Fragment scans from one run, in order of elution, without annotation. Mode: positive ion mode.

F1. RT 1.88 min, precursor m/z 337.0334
163.086|62
170.820|48
181.097|71
235.020|63
238.026|47
239.067|51
243.022|67
268.063|72
279.045|279
289.031|64
293.064|72
303.334|73
309.037|999
325.843|57
337.033|232

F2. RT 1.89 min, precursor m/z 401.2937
74.097|999
90.921|43
91.070|40
183.161|134
220.230|228
254.798|44
258.038|44
303.338|58

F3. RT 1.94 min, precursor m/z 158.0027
53.039|25
72.081|39
78.998|79
95.050|39
97.008|379
106.992|220
112.076|24
113.060|44
125.003|999
130.065|37
148.019|33

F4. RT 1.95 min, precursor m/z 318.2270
51.081|60
57.070|118
74.097|999
181.096|152
200.891|60
208.202|53
224.850|141

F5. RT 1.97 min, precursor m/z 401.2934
74.097|999
87.862|25
183.161|125
202.244|29
221.240|139
287.270|35
303.338|30
394.083|28

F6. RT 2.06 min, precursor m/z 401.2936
57.071|33
74.097|999
146.849|30
147.186|39
183.162|122
219.172|107
219.200|168
227.887|30
262.100|38

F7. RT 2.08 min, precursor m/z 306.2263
55.083|31
57.071|107
74.097|999
136.165|42
193.022|35
205.832|39
291.310|38

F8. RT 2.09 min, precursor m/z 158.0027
72.081|50
78.998|91
95.050|42
97.008|361
106.992|229
113.060|38
125.003|999
130.065|38
141.000|21
148.019|31

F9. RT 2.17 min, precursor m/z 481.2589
103.005|20
160.055|25
218.887|112
218.914|68
271.125|32
289.133|51
303.325|27
334.169|27
352.181|75
389.002|18
389.181|20
389.246|25
389.789|20
417.241|120
435.255|77
445.239|72
463.247|200
481.259|999

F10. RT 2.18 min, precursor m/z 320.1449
74.097|270
100.059|50
193.134|284
236.002|56
251.124|157
269.134|155
279.119|97
287.145|540
297.129|999
315.140|703

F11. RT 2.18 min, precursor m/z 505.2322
56.966|27
84.960|609
102.970|95
104.077|25
120.981|25
123.066|23
224.852|33
224.874|46
267.102|45
285.112|363
295.097|69
303.122|277
313.107|999
313.149|35
331.073|35
331.117|464
336.123|28
339.037|23
348.265|29
430.250|25

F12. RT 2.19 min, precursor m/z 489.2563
193.134|164
224.870|107
251.125|72
269.135|92
279.121|61
287.144|248
297.129|999
315.139|769
320.144|57
479.271|116

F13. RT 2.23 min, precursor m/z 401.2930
74.097|999
99.032|58
183.162|157
221.005|154
221.030|231

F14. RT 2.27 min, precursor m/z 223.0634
65.975|93
73.047|117
91.058|201
207.033|138
209.013|147
218.794|999
223.064|357

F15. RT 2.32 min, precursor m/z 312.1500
70.066|33
74.097|40
92.954|23
158.039|64
160.055|166
167.081|380
187.065|47
219.077|50
219.103|170
229.074|28
243.128|75
253.112|61
269.107|247
271.123|137
286.092|61
287.119|101
289.133|999
303.331|35
312.150|144

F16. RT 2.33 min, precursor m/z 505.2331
59.994|32
84.960|804
86.996|32
102.970|119
224.851|41
224.874|73
257.874|35
267.100|60
285.111|339
288.334|35
295.097|98
303.122|332
313.106|999
331.117|465
336.122|76
419.883|34

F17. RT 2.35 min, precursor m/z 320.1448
69.919|57
74.097|82
114.885|66
122.086|56
193.133|299
251.124|121
269.134|211
278.216|61
279.122|121
287.144|472
297.130|999
303.332|165
315.140|686

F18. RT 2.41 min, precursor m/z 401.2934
74.097|999
163.916|42
183.162|112
221.197|207
303.321|43
307.852|49

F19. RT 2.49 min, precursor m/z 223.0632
75.876|303
91.058|722
119.963|321
134.956|347
223.062|999

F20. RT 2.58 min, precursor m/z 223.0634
57.070|143
70.066|417
79.101|141
91.058|202
98.014|145
111.092|171
195.148|167
207.031|202
209.012|176
219.156|999
223.064|627

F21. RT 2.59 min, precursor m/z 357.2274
57.071|143
66.050|53
73.048|57
74.097|999
91.058|165
303.312|56
303.346|59

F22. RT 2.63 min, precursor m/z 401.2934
74.097|999
95.068|39
147.856|51
183.162|101
224.874|131
329.878|53
398.985|52

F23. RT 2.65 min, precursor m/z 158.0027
72.081|43
78.997|87
95.049|24
97.008|370
106.992|230
113.060|33
125.002|999
130.065|44
148.019|36

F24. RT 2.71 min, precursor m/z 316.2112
74.097|999
75.937|52
86.097|97
134.068|105
157.976|55
293.144|118

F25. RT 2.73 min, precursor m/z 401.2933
74.097|999
121.943|51
124.082|49
147.185|53
181.076|69
183.161|115
183.204|47
222.012|196
240.986|46
303.323|59
383.065|53

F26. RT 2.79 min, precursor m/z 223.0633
90.098|77
91.058|95
101.855|79
207.031|110
218.257|999
223.063|271

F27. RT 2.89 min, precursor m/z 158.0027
72.081|48
78.997|95
95.049|33
97.008|354
106.992|211
112.076|23
113.060|41
125.002|999
130.065|28
148.019|34

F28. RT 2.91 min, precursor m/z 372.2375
50.981|62
57.070|119
74.097|999
91.057|251
141.833|54
219.752|455
286.009|101
303.327|73
304.854|71
354.663|56
358.104|59

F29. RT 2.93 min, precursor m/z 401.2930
56.895|35
74.097|999
89.060|62
120.927|38
130.983|37
147.185|55
173.887|41
183.161|109
370.092|42

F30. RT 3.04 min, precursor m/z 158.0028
72.081|37
78.998|95
95.050|27
97.008|351
106.992|218
113.060|33
125.003|999
148.019|31

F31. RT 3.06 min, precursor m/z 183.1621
57.070|117
69.070|37
72.938|61
74.097|999
86.096|48
95.086|44
98.984|92
102.948|45
105.034|36
109.102|39
113.964|302
123.080|49
123.116|47
125.096|41
131.974|208
132.959|81
141.959|48
155.118|82
155.975|192
159.969|69
177.956|47

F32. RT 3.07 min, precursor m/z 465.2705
57.070|121
74.097|999
90.883|47
113.071|189
119.082|43
136.076|44
212.766|51
218.770|94
218.796|374
303.317|68

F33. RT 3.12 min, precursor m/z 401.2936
50.012|41
74.097|999
183.162|120
220.186|145
220.213|128
243.053|48

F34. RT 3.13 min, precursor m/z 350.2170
57.070|107
74.097|999
132.055|66
164.895|37
288.967|29
303.342|37

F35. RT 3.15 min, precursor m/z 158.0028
72.081|42
78.998|86
95.049|27
97.008|360
106.992|220
112.076|25
113.060|37
125.003|999
130.065|21
148.018|47

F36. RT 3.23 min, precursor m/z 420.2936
57.070|156
66.934|32
71.086|70
74.097|999
125.903|34
149.023|38
155.975|36
216.820|31
327.937|29

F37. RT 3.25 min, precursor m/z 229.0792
70.066|45
70.090|20
93.057|23
105.070|134
120.044|22
125.071|56
163.072|22
181.097|419
182.084|36
211.086|40
214.056|149
219.143|48
219.169|135
229.079|999

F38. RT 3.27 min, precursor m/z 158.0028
72.081|36
78.997|77
97.008|334
106.992|226
113.060|37
125.003|999
148.018|36

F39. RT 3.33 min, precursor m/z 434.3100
57.070|110
74.097|999
130.980|70
214.001|64
303.340|82

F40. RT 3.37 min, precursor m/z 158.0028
72.081|37
78.998|81
95.050|28
97.008|349
106.992|211
113.060|36
125.003|999
148.018|41

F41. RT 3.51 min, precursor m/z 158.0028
72.081|27
78.997|95
95.049|28
97.008|370
106.992|213
113.060|39
125.003|999
148.019|38

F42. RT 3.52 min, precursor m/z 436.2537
57.070|94
74.097|999
108.061|21
346.430|27

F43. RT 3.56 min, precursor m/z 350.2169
57.070|114
74.097|999
77.032|43
132.055|58
224.871|110
296.322|39
314.277|38

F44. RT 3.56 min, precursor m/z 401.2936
74.097|999
120.961|42
154.189|45
157.847|40
183.162|122
223.095|104

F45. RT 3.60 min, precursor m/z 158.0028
72.081|44
78.998|79
95.050|22
97.008|363
106.992|214
113.060|37
125.003|999
148.018|43

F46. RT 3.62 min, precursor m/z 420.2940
57.070|154
71.086|84
74.097|999
85.101|36
118.050|34
149.023|49
303.318|45

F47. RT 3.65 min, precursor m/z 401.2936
53.004|55
64.889|44
74.097|999
84.894|45
183.162|105
216.262|57
218.821|356
218.849|143
219.268|48
282.103|51
303.327|106

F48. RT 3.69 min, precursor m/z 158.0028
72.082|29
78.997|97
95.049|24
97.008|328
106.992|205
112.076|24
113.060|34
125.003|999
148.019|45

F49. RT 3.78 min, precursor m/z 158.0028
72.081|41
78.997|77
95.050|23
97.008|353
106.992|239
113.060|37
125.003|999
148.018|38

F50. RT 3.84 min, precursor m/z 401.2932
60.980|52
74.097|999
183.162|117
224.818|138

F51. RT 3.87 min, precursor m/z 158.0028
72.081|36
78.997|98
95.050|21
97.008|348
106.992|209
113.059|35
125.003|999
148.018|43

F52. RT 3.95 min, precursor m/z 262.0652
81.013|28
97.007|63
106.992|125
106.999|22
107.086|36
125.003|336
133.065|205
195.059|31
213.071|153
229.065|43
239.049|116
257.028|25
257.060|999
257.091|42

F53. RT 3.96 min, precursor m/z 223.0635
65.889|325
91.058|441
103.077|364
107.086|365
123.080|745
158.990|367
176.980|425
223.063|999

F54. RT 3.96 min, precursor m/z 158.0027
72.081|29
78.998|88
95.050|33
97.008|366
106.992|213
112.076|24
113.060|46
125.003|999
148.018|49

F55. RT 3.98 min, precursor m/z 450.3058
57.071|96
69.034|133
70.037|49
74.097|999
76.983|39
100.920|36
178.037|38
303.341|45

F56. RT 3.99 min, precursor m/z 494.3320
57.070|127
74.097|999
223.753|85
223.776|142
239.889|44
261.176|50
376.965|50
420.178|51

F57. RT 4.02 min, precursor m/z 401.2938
74.097|999
183.161|101
260.760|60
331.947|84
350.676|66

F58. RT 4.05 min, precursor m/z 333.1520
287.200|33
291.104|136
303.324|41
315.141|35
333.152|999

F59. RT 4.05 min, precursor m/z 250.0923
126.876|39
156.998|80
171.014|696
172.993|99
181.076|223
199.045|527
201.023|61
209.071|75
224.869|72
224.890|53
227.079|999
236.055|42

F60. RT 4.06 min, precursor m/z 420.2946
57.071|103
71.086|37
74.097|999
97.065|27
99.044|45
149.023|37
157.085|24
303.324|32
371.357|20

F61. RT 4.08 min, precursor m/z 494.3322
59.924|45
74.097|999
84.984|56
85.940|42
129.871|57
218.259|381

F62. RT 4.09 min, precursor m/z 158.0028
72.081|47
78.998|79
95.050|21
97.008|379
106.992|212
112.076|22
113.060|33
125.003|999
148.018|35

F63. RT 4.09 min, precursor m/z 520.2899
57.071|101
74.097|999
115.029|39
134.132|36
149.059|100
198.067|34
225.254|34
303.331|80

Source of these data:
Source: Bacillus subtilis
Mass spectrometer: Q Exactive HF
Preparation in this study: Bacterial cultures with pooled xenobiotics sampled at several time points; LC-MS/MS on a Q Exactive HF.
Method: Q Exactive HF
Time: time point 0
Project: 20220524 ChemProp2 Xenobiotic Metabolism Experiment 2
